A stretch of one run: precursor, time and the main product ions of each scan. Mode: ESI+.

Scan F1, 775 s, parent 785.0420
MAJOR [>20%]: m/z 610.8862, 117.0891, 244.1686, 322.7311, 442.9992, 371.2435, 102.9845, 532.3535, 59.0488, 324.7263, 429.2857, 339.7039, 554.3636, 623.4013

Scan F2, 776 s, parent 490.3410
MODERATE [5-20%]: m/z 211.1197, 115.1188, 428.0959, 460.1961, 188.0482, 417.3163, 447.2089, 449.3338, 185.0867
MAJOR [>20%]: m/z 222.1889, 222.1775, 450.3318, 269.1958, 223.1918

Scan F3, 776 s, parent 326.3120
MAJOR [>20%]: m/z 102.1005, 85.1022, 116.1120, 284.2833, 285.0977, 88.0826, 102.0911, 88.0762, 187.1887, 200.2374, 255.1985, 227.1064, 286.1095, 109.0965

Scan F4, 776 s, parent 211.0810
MODERATE [5-20%]: m/z 167.0887, 170.1093, 193.1009, 153.0785, 167.0786, 151.0619, 165.0687, 181.0686
MAJOR [>20%]: m/z 168.0928, 196.0835, 153.0708, 196.0947, 197.0981, 155.0868

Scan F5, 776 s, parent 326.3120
MAJOR [>20%]: m/z 285.1031, 88.0781, 100.0784, 102.0924, 200.1275, 86.0674, 116.1039, 239.1113, 88.0709, 257.2861, 224.1396, 161.0975, 258.2336, 267.0042

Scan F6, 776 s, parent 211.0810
MODERATE [5-20%]: m/z 153.0682, 181.0682, 155.0887, 167.0839, 165.0704, 179.0938, 143.0855, 183.1088, 181.0767, 155.0968, 91.0541
MAJOR [>20%]: m/z 196.0890, 168.0953, 193.1034

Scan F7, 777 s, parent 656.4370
MODERATE [5-20%]: m/z 269.1971, 123.1159, 489.3391, 423.2315, 315.2019, 171.1251
MAJOR [>20%]: m/z 281.1905, 313.1780, 117.0996, 331.1928, 166.1423, 282.1896, 281.1804, 137.1074

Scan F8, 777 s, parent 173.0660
MODERATE [5-20%]: m/z 127.0565, 159.1035, 115.0629, 79.0557, 159.1114, 116.0599, 91.0538, 143.0860
MAJOR [>20%]: m/z 105.0700, 130.0780, 129.0700, 115.0519, 117.0729, 128.0630

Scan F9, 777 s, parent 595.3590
MODERATE [5-20%]: m/z 298.1923, 281.1514, 265.2003, 282.1888, 381.2299, 554.4198, 510.3641
MAJOR [>20%]: m/z 281.1922, 297.1843, 299.2077, 211.1135, 211.1057, 300.2050, 299.1895

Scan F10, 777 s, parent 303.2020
MAJOR [>20%]: m/z 285.2268, 105.0729, 138.0602, 95.0867, 135.1178, 189.0900, 69.0735, 123.1209, 289.1751, 187.1489, 120.0980, 157.0949, 243.1387, 101.0580

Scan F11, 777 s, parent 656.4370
MODERATE [5-20%]: m/z 123.1148, 175.1278, 615.3236, 313.1972, 97.0718, 165.1047
MAJOR [>20%]: m/z 281.1924, 313.1782, 117.0921, 331.1982, 593.3674, 314.1905, 315.2023, 108.0925

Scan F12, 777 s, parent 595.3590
MODERATE [5-20%]: m/z 525.3017, 279.1711, 266.2104, 279.1944, 299.1934, 298.1876, 267.2160
MAJOR [>20%]: m/z 211.1140, 281.1911, 299.2086, 297.1817, 55.0603, 300.2119, 279.1829

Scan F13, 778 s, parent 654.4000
MINOR [<5%]: m/z 123.1187, 279.1863, 219.1062, 654.4054, 237.1260, 300.2146, 613.3611, 285.1866, 229.2055, 406.2518, 591.3514, 281.1979
MODERATE [5-20%]: m/z 314.1836
MAJOR [>20%]: m/z 313.1783

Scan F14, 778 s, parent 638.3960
MODERATE [5-20%]: m/z 282.2062, 280.1664, 299.1895, 186.1267, 577.3135, 296.1580, 259.1740, 90.0966, 144.0855, 354.3443
MAJOR [>20%]: m/z 638.3903, 279.1682, 279.1872, 281.1947

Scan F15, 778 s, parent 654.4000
MINOR [<5%]: m/z 279.1729, 283.1664, 313.2083, 281.2024, 265.1616, 466.3206, 295.1736, 191.0764, 267.1784, 297.1906
MODERATE [5-20%]: m/z 314.1819, 123.1196, 281.1898
MAJOR [>20%]: m/z 313.1815

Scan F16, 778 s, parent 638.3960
MAJOR [>20%]: m/z 281.1904, 279.1689, 279.1783, 598.3214, 225.1345, 225.0988, 447.2863, 297.1852, 327.1389, 455.7794, 622.3481, 376.2313, 446.2938, 526.0118

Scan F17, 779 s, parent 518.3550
MINOR [<5%]: m/z 371.2486, 501.3206, 219.1783, 249.0688, 210.1911
MODERATE [5-20%]: m/z 362.1974, 169.0704, 418.2665, 417.2835
MAJOR [>20%]: m/z 361.1988, 473.3181, 417.2650, 417.2506, 474.3193

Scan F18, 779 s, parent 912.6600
MINOR [<5%]: m/z 175.1434, 375.7139, 512.6255, 636.3989, 673.4470, 807.4238, 401.1580, 637.3708, 472.9635, 599.4180, 787.5784
MODERATE [5-20%]: m/z 600.8547, 738.5491
MAJOR [>20%]: m/z 912.6593

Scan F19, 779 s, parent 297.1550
MODERATE [5-20%]: m/z 228.1104, 133.0690, 157.1027, 282.1684, 280.1429, 223.1073, 87.0492
MAJOR [>20%]: m/z 211.1097, 227.1048, 269.1943, 210.0983, 195.1169, 85.0308, 174.0855

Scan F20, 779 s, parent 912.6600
MODERATE [5-20%]: m/z 874.5079, 637.0875, 551.3788, 422.0878, 699.3376, 281.1510, 721.4771, 895.6478, 795.5148, 140.0711, 854.5845, 869.6004, 174.1175
MAJOR [>20%]: m/z 912.6544

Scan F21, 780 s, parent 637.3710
MINOR [<5%]: m/z 300.1977, 297.1811, 197.1043, 281.1882
MODERATE [5-20%]: m/z 279.1709, 476.3171, 378.0459, 299.2055, 296.1700, 281.2156, 229.1093, 330.1215, 290.1878
MAJOR [>20%]: m/z 295.1710

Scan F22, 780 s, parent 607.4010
MAJOR [>20%]: m/z 322.1630, 224.1149, 329.1755, 293.1179, 298.1857, 325.1765, 532.9017, 311.0817, 343.2075, 408.3330, 179.1132, 221.1387, 312.0557, 335.1533

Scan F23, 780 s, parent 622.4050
MODERATE [5-20%]: m/z 225.8863, 387.0184, 586.3376, 279.1796, 345.1660, 127.0723, 404.2366, 282.1931, 189.1036, 225.1231, 325.9938, 171.1031
MAJOR [>20%]: m/z 622.4046, 281.2013

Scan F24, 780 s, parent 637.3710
MINOR [<5%]: m/z 237.1671, 605.3576, 436.3377, 211.0971, 368.2135, 189.0965
MODERATE [5-20%]: m/z 299.2075, 279.1686, 281.1874, 299.1935, 301.1684, 335.1718
MAJOR [>20%]: m/z 295.1707, 637.3785

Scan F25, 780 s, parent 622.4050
MAJOR [>20%]: m/z 578.4020, 532.1227, 374.2137, 241.1976, 578.3445, 330.0219, 293.1960, 491.2458, 281.1942, 279.1682, 240.2449, 560.3742, 604.3764, 563.4059

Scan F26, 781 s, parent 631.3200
MAJOR [>20%]: m/z 351.1661, 394.8856, 351.1749, 211.1208, 311.3015, 604.3633, 591.2739, 532.7397, 591.3549, 359.7202, 317.0183, 291.2054, 297.1978, 139.1140

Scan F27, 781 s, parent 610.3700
MINOR [<5%]: m/z 610.3686, 311.1814, 289.2251, 211.1102, 312.1838, 281.1912, 147.1155, 279.1808, 355.0690, 530.5145, 285.1960, 355.0854
MODERATE [5-20%]: m/z 296.1746
MAJOR [>20%]: m/z 295.1708

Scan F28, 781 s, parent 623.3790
MAJOR [>20%]: m/z 282.2047, 448.2512, 166.0931, 279.1674, 521.3322, 559.3723, 167.1090, 561.3823, 115.0736, 201.0594, 547.3701, 258.1088, 344.2316, 353.2297

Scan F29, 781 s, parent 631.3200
MODERATE [5-20%]: m/z 443.4240, 323.1727, 590.3624, 586.3984, 101.0651
MAJOR [>20%]: m/z 455.0927, 591.3361, 281.1880, 351.1740, 255.2402, 319.1628, 303.1511, 133.0903, 352.7547

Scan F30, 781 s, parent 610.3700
MINOR [<5%]: m/z 280.1831, 582.7294, 311.1985, 281.1823, 457.3226, 267.1633, 114.0956, 592.3586, 211.1143, 548.5381, 137.1275
MODERATE [5-20%]: m/z 296.1721, 279.1777
MAJOR [>20%]: m/z 295.1698

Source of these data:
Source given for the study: cover crops
Preparation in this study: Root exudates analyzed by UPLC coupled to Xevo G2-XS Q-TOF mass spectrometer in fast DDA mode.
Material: root exudate
Data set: CoverCrop RootExudates LCMS/MS DDA
Keywords: cover crops
